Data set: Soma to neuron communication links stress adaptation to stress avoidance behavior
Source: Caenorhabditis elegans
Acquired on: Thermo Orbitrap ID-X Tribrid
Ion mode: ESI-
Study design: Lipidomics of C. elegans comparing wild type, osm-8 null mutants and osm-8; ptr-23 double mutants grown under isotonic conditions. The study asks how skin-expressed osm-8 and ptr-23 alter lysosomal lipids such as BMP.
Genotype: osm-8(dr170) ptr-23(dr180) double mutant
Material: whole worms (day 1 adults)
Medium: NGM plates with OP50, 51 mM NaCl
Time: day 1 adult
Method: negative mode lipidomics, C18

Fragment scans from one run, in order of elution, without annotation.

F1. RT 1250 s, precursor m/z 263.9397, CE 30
56.2649 93
60.8623 100
176.1288 89

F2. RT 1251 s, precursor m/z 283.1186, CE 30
282.2534 1
283.1984 1
283.2642 100

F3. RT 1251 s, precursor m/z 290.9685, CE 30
50.0790 10
59.0138 47
61.9883 100
100.8753 11
141.0166 13

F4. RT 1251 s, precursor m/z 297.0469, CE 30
211.8481 100
288.2382 92

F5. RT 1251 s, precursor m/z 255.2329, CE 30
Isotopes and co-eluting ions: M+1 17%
173.0459 1
255.2327 100

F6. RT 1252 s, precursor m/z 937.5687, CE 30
205.3721 98
857.4072 100

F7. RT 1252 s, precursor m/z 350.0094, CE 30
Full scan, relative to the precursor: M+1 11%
59.0139 31
88.0985 12
121.0293 100
134.0337 12
240.1759 11

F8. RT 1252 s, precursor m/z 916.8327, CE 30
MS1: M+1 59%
122.6461 9
267.2332 100
300.5723 10
353.0036 12
441.5977 10

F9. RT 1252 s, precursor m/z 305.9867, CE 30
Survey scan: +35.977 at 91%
56.9706 44
59.0138 100
125.9893 42
270.3340 45

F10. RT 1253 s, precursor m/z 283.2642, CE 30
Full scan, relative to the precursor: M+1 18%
283.1979 1
283.2641 100
283.3464 1

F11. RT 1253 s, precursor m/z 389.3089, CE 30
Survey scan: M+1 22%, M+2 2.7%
59.0138 100

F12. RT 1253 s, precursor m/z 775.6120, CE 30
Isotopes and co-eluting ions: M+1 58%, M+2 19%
132.9222 11
367.7268 11
405.2842 18
715.5878 100
716.5944 33
